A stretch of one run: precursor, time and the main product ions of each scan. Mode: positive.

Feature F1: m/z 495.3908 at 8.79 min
98.9831 | 100
267.1753 | 14
435.3577 | 11
493.5524 | 10
457.3423 | 8
115.0728 | 6
163.1501 | 6
311.3002 | 6
155.0125 | 5
268.1778 | 5
283.1821 | 5
493.2097 | 5
465.3762 | 5
477.8061 | 5

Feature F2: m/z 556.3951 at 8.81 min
117.0896 | 100
175.1329 | 29
244.1694 | 21
186.1240 | 21
81.0300 | 19
215.1495 | 18
124.0871 | 15
195.8058 | 13
233.1744 | 13
146.1158 | 12
447.2923 | 11
99.0798 | 11
137.1038 | 10
227.1984 | 10

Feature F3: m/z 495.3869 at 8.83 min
98.9831 | 100
267.1727 | 32
435.3576 | 17
457.3411 | 14
268.1729 | 10
116.9921 | 10
493.2994 | 8
85.0999 | 8
101.0578 | 7
133.0899 | 6
332.1051 | 6
280.2626 | 5
436.3650 | 5
269.1730 | 5

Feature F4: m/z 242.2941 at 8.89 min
85.1010 | 100
176.0645 | 34
190.8740 | 32

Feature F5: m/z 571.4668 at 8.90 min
117.0897 | 100
175.1345 | 99
233.1753 | 53
273.1873 | 21
291.2181 | 17
568.5863 | 15
115.0747 | 14
173.1170 | 12
292.2255 | 12
534.3519 | 11
191.0215 | 10
137.1058 | 10
215.1492 | 10
283.2665 | 10

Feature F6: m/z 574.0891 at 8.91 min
117.0898 | 100
186.1241 | 47
233.1771 | 45
175.1314 | 43
146.1107 | 21
81.0289 | 18
204.1522 | 18
215.1485 | 16
291.2183 | 15
118.0935 | 14
313.2009 | 14
244.1683 | 13
273.1852 | 12
176.1398 | 10

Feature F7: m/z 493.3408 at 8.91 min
98.9824 | 100
267.1727 | 42
435.3565 | 38
436.3658 | 21
311.1757 | 11
116.9919 | 11
271.3264 | 10
236.0497 | 9
229.0510 | 9
157.0570 | 9
255.2413 | 9
157.1226 | 8
87.0392 | 8
491.3123 | 8

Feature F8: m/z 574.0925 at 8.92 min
117.0900 | 100
175.1299 | 45
215.1477 | 43
186.1276 | 42
233.1813 | 40
81.0306 | 27
349.2588 | 18
389.2441 | 18
311.3023 | 18
146.1157 | 17
101.0905 | 16
389.7772 | 15
204.1562 | 14
100.0875 | 14

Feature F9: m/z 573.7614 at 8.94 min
117.0903 | 100
175.1314 | 42
186.1249 | 27
215.1443 | 14
118.0963 | 11
571.4280 | 11
233.1751 | 10
273.1810 | 10
313.1976 | 10
291.2097 | 9
204.1570 | 8
234.1767 | 8
487.3222 | 7
258.1757 | 7

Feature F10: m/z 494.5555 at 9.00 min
98.9839 | 100
267.1710 | 24
435.3609 | 19
116.9935 | 11
491.2863 | 7
242.2770 | 6
268.1740 | 6
478.4446 | 6
491.3825 | 6
157.1217 | 6
325.0911 | 6
89.0562 | 5
169.1048 | 4
458.2720 | 4

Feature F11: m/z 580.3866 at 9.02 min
580.3883 | 100
324.2849 | 29
227.1995 | 20
282.2797 | 20
117.0882 | 17
255.2379 | 13
81.0295 | 13
283.2700 | 12
325.3132 | 10
281.2941 | 10
577.5056 | 10
577.5585 | 10
341.3159 | 9
559.3712 | 8

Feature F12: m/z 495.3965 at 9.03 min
98.9832 | 100
493.2239 | 9
436.3712 | 9
435.3377 | 8
267.1696 | 8
270.3138 | 7
250.2545 | 6
283.1691 | 6
457.3466 | 6
457.3134 | 5
145.0864 | 4
231.0841 | 4

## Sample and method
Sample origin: Homo sapiens
MS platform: maXis
Study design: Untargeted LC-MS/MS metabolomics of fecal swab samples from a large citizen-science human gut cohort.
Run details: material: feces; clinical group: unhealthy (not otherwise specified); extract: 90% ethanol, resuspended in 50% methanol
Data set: AmericanGut3K dataset
